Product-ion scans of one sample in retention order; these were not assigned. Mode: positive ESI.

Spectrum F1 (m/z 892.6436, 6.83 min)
184.0730  11.6
526.3148  4.1
526.3418  3.1
809.6757  6.6
810.5898  5.4
832.5484  8.6
834.5966  100.0

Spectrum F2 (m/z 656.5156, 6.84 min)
109.1066  2.1
129.0697  2.8
161.1330  2.1
187.1477  2.0
201.1653  4.0
267.2126  9.1
285.2073  2.2
285.2225  3.8
335.2513  4.0
335.2679  4.5
337.2748  62.0
359.2336  5.0
359.2599  14.6
361.2696  5.0
591.3704  5.7
621.4014  3.3
621.4797  6.2
621.5148  2.5
639.4139  3.4
639.4954  17.7
639.5238  8.0
656.5254  100.0

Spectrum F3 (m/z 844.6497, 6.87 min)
184.0738  10.8
786.6014  100.0
844.6486  29.2

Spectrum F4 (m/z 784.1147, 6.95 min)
184.0736  100.0
185.0767  5.6

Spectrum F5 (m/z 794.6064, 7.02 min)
184.0734  15.7
653.5513  45.9
794.5983  100.0

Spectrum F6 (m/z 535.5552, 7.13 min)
252.2690  10.3
253.2708  8.7
264.2686  97.1
265.2721  100.0
282.2794  13.0
283.2820  14.7
505.5191  7.2
517.5167  25.9

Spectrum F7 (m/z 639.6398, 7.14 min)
88.1124  21.4
264.2664  3.7
282.2818  1.2
284.2655  3.1
309.0497  0.8
312.2987  1.8
510.1678  0.7
516.5084  1.0
534.5299  14.3
552.5207  2.9
621.6234  0.8
622.3051  2.1
622.3234  7.3
639.6371  100.0

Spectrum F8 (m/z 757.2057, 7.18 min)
184.0738  100.0
185.0794  17.8
616.5424  4.6
616.5666  12.2
755.1873  10.1

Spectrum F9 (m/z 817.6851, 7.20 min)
184.0729  25.3
465.3500  2.1
758.5181  2.6
759.6348  60.4
761.5896  2.7
817.6769  100.0

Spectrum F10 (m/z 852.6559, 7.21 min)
184.0726  13.9
794.6052  100.0

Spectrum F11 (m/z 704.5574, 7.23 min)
184.0727  11.5
563.5362  62.4
704.5658  100.0

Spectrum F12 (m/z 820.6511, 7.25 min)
184.0727  37.2
762.5992  100.0
807.6313  4.3

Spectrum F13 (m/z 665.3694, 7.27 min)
159.0784  4.7
215.1437  8.4
241.0611  3.6
259.0716  4.4
271.2059  8.9
279.1176  5.1
297.1309  4.9
335.1784  4.9
361.0924  5.7
417.1599  5.8
485.2910  3.2
503.2901  3.6
511.1966  12.3
549.2525  3.8
567.2642  66.3
605.3161  41.9
623.3209  100.0
665.3688  33.7

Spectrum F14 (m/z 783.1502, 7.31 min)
184.0725  100.0
185.0750  13.5
600.5670  10.9
641.5447  3.8
724.5137  4.6
724.5421  4.6
724.5560  4.6

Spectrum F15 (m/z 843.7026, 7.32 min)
184.0731  15.3
785.6512  100.0
843.6978  26.8

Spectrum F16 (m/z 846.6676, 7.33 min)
184.0735  11.7
788.6148  100.0

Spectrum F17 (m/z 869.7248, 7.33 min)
184.0737  12.6
811.5923  4.5
811.6675  100.0
869.7187  18.5

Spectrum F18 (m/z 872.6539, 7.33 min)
184.0733  11.4
785.6437  1.6
789.6185  2.7
814.6295  41.3
872.6529  100.0

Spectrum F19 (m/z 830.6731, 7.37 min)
184.0726  12.7
689.5886  3.0
771.4886  2.4
772.6196  67.9
830.6626  100.0

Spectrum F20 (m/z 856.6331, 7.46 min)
184.0724  14.8
796.6393  12.4
798.6370  100.0

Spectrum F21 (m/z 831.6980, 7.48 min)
184.0734  21.1
773.6515  25.9
831.6917  100.0

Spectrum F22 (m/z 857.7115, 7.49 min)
184.0725  14.8
797.6405  3.1
799.6552  100.0

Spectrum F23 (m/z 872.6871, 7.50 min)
184.0729  10.2
814.6314  100.0

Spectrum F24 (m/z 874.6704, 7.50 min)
184.0731  10.3
815.6265  1.1
816.6364  13.0
871.8793  0.5
874.6675  100.0

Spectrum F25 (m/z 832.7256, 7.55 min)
170.1276  9.8
184.0729  88.8
185.0765  12.2
627.5389  4.5
634.6099  5.0
649.5217  64.0
652.6143  9.1
670.6353  26.5
691.6080  8.2
773.5178  100.0
773.6393  6.1
774.6572  84.9
822.6357  3.7

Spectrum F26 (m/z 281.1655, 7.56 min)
121.0283  5.9
122.0335  3.1
123.0338  5.7
149.0233  58.1
150.0251  85.9
151.0279  100.0
205.0847  4.7
206.0887  13.0
207.0916  18.5
281.1669  22.5

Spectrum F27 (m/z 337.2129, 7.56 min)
59.0629  100.0
81.0709  5.0
93.0750  5.7
95.0854  4.0
201.0485  4.2
263.2368  4.8
279.0930  16.7

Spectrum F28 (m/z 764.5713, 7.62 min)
102.1285  8.7
184.0730  2.6
185.0736  0.8
495.2682  1.5
551.3325  2.1
579.5330  12.4
607.3884  3.2
663.4500  15.3
762.1306  0.7
764.5756  100.0

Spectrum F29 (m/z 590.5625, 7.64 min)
89.0611  5.1
133.0850  5.6
195.1224  14.7
221.1340  1.4
236.2316  2.3
250.2544  3.6
308.2848  0.5
377.3235  3.5
377.3458  0.9
391.3396  3.9
391.3623  4.5
447.2749  0.6
560.5648  2.9
573.4076  5.1
588.6645  3.0
590.5682  100.0

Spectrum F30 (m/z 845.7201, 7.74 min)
184.0738  15.1
787.6682  100.0
845.7208  22.8

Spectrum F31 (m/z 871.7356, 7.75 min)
184.0732  12.8
813.6835  100.0
871.7346  23.1

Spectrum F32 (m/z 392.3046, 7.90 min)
71.0872  3.5
149.0235  100.0
150.0266  50.1
167.0345  13.3
168.0377  6.8
279.1575  4.5
280.1629  7.5

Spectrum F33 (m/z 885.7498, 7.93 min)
184.0735  8.8
825.6711  16.3
827.6902  100.0
885.7376  29.0

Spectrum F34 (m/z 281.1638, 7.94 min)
121.0289  3.3
123.0327  5.3
149.0236  53.7
150.0260  78.5
151.0283  100.0
206.0881  8.3
207.0923  18.6
281.1660  20.2

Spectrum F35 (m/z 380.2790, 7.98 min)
102.1290  100.0
149.0214  11.3
279.1624  4.9
380.2787  31.3

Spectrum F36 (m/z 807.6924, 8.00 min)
184.0722  1.9
185.0776  0.8
449.3686  0.6
624.5121  0.7
624.5534  0.8
624.5807  0.9
624.6283  5.5
748.4925  1.3
748.5433  1.3
748.6137  19.0
749.6106  0.9
807.6912  100.0

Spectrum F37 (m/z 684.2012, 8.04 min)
73.0481  0.9
147.0653  1.6
207.0334  1.8
221.0841  4.8
267.0021  2.3
281.0476  2.3
295.1022  0.8
341.0176  13.9
355.0695  9.5
400.9890  2.6
429.0888  23.3
475.0026  0.8
489.0616  1.3
667.4622  0.9
684.2024  100.0

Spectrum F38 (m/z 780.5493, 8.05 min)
146.9814  0.7
184.0729  2.4
264.2708  1.2
575.5162  1.8
597.4844  7.1
639.5592  0.7
639.5729  0.6
720.5055  0.9
720.5297  0.8
721.4787  11.0
745.6209  0.8
745.6572  0.5
778.0638  0.5
780.5511  100.0

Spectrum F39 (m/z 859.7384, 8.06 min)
184.0727  14.0
801.6810  100.0
859.7286  37.4

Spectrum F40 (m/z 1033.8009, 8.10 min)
413.2680  22.9
642.5785  13.4
643.5241  100.0
1033.8114  73.0

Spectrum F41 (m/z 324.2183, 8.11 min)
86.0994  27.1
88.1081  11.0
149.0202  100.0
149.0443  4.8
205.0851  55.9
263.9826  19.0
279.1588  82.9
279.1731  26.1

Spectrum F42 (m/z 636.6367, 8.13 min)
59.0632  7.3
264.2675  33.6
337.2684  4.7
600.6047  13.3
601.5061  11.4
601.5225  4.3
601.5425  3.1
618.6171  100.0
636.6324  92.4

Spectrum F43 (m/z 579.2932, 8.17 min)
301.1405  100.0
579.2904  18.8

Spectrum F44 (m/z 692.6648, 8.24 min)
59.0625  5.9
301.1403  12.2
302.1465  5.7
413.2636  26.2
414.2699  41.8
692.6685  100.0

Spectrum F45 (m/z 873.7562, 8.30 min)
184.0728  12.3
815.7002  100.0
873.7539  22.7

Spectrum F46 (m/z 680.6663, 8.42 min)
59.0628  14.7
439.2032  1.9
495.2641  9.3
551.3234  11.1
604.6035  4.6
607.3909  14.5
663.4531  47.7
680.6654  100.0

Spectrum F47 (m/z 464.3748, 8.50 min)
74.0978  37.6
162.9460  1.8
341.0176  7.9
377.2446  2.8
431.0818  1.5
434.3288  16.6
434.8359  2.0
446.2902  3.0
464.3798  100.0

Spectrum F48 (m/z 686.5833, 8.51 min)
149.0240  4.3
167.0291  0.6
205.0842  0.9
279.1611  5.5
385.3225  0.6
385.3419  0.9
391.2860  12.6
408.3110  1.1
635.3821  1.1
651.5845  1.7
669.5872  0.8
686.5797  100.0

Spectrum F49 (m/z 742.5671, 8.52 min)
59.0638  1.7
184.0741  6.4
282.2753  3.7
308.2882  1.0
311.2948  1.0
337.2752  2.0
519.4379  4.5
579.5338  4.8
601.5016  4.8
627.5423  2.9
638.1830  1.8
682.7241  1.5
684.6007  1.1
684.6616  1.5
689.4967  5.9
707.4948  5.2
707.5211  6.1
707.5433  4.8
725.5955  2.7
725.6393  2.3
740.2346  1.2
742.5691  100.0

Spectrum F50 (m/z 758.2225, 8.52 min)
147.0649  1.2
184.0726  11.6
207.0320  0.9
221.0836  2.3
266.9995  0.6
281.0508  12.4
295.1005  0.8
326.9674  1.1
341.0173  5.1
355.0707  3.8
415.0356  4.1
429.0878  6.6
503.1084  10.5
758.2211  100.0

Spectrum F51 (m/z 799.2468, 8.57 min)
59.0626  4.6
149.0197  6.2
184.0725  45.7
338.2732  2.9
391.2867  20.1
392.2745  4.8
392.2998  13.0
462.3607  6.6
463.3690  10.5
526.4432  2.9
670.5734  2.5
672.6381  3.3
739.5743  3.7
781.6746  6.2
782.5750  8.0
799.2500  100.0

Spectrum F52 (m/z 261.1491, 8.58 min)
82.9984  7.3
98.9772  100.0
99.9814  42.0
140.0016  21.3
141.0030  9.5
141.0135  14.2
159.0016  50.4
159.0340  63.0

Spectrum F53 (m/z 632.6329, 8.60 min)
262.2473  0.7
263.2601  2.0
266.2817  12.7
268.3018  1.7
284.2912  2.4
614.6208  22.2
632.6354  100.0

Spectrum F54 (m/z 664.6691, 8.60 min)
59.0620  4.5
266.2843  2.2
278.2889  2.7
279.2874  6.1
280.2873  3.0
439.1992  4.5
439.2229  2.4
440.1960  4.9
440.2175  5.0
495.2682  13.2
496.2709  33.7
551.3368  7.3
552.3302  39.2
607.3977  8.9
608.3914  50.3
628.6321  6.3
629.5184  2.7
629.5461  7.4
646.5938  5.6
646.6452  45.3
647.5384  3.1
664.6707  100.0

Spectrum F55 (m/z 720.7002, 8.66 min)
59.0626  31.4
184.0733  10.4
369.3516  21.5
423.3596  4.0
579.5311  100.0
619.6260  10.5
644.6172  5.6
644.6392  6.0
660.6031  4.6
703.4904  4.9
703.5787  5.3
703.6729  13.6

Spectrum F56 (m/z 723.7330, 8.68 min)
59.0631  1.0
88.1132  18.7
264.2681  1.7
369.3524  5.3
370.3556  6.8
495.2636  1.3
551.3328  1.9
600.6027  0.9
607.3952  2.9
618.6177  13.2
636.6354  6.9
663.4563  11.4
706.4998  2.1
706.5821  0.6
723.7338  100.0

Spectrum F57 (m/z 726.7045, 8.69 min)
59.0620  4.9
88.1114  12.1
165.0896  4.9
264.2616  3.3
357.2032  7.9
358.2089  7.9
370.3644  3.2
495.4286  3.4
523.4751  3.4
549.4871  6.6
557.5308  10.0
620.6227  7.4
638.6323  4.1
666.4733  3.3
667.4917  3.6
682.6000  6.0
685.4352  51.3
685.6024  4.2
691.5861  3.7
709.5862  6.2
709.6117  17.3
726.7092  100.0

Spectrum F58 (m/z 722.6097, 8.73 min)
59.0623  27.4
161.1309  5.4
291.2317  6.1
369.3507  100.0
452.2281  4.8
581.5395  10.0
607.3941  4.6
607.5701  21.5
621.6382  4.7
663.4365  5.3
663.4624  5.7
687.5789  8.6
705.4952  60.2
705.5613  6.7

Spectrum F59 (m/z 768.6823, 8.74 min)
88.1131  5.1
89.1180  0.9
161.1357  1.0
184.0733  8.7
283.2745  0.7
310.3099  4.9
341.2992  1.0
361.2716  1.8
389.3067  1.4
467.3752  15.4
495.3997  10.0
545.4483  1.8
579.5347  13.6
579.5662  1.5
583.5422  0.7
627.5224  5.0
627.5518  5.7
686.4285  0.9
686.6232  0.8
709.5276  3.7
751.5204  0.9
768.6728  100.0

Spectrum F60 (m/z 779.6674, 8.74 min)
101.1098  2.3
165.0922  2.2
221.0502  7.6
222.0539  2.5
473.3281  10.2
474.3293  8.1
474.3513  2.5
491.3355  3.8
638.5769  2.5
719.4403  3.1
726.5960  4.0
726.6259  6.7
732.5833  3.9
743.4631  12.4
743.6168  3.5
744.6233  73.5
761.7753  4.4
762.6185  10.9
762.6501  3.8
779.6560  100.0

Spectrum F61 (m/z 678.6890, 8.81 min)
59.0626  8.6
291.2312  0.9
339.2809  0.7
379.3165  1.0
580.5403  8.4
620.6348  1.4
642.6506  0.6
643.5587  2.6
643.6239  0.5
660.6564  6.7
661.4498  4.0
661.5738  0.6
661.6652  1.9
678.6851  100.0

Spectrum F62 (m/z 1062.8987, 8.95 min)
413.2614  8.0
672.6270  100.0
1045.7910  4.0
1045.8292  7.3
1062.8945  73.5

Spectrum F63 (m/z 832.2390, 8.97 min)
147.0661  0.7
184.0732  0.9
207.0329  0.7
221.0833  3.0
267.0005  0.9
281.0517  6.0
295.1012  0.7
326.9677  0.6
341.0150  2.1
355.0691  18.8
400.9849  0.8
415.0373  2.0
429.0892  3.3
503.1117  3.0
577.1309  1.0
649.5063  1.5
773.5113  2.9
815.2171  0.6
832.2394  100.0

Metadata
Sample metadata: method: reversed-phase LC-MS positive mode QTOF; run type: pooled QC
Data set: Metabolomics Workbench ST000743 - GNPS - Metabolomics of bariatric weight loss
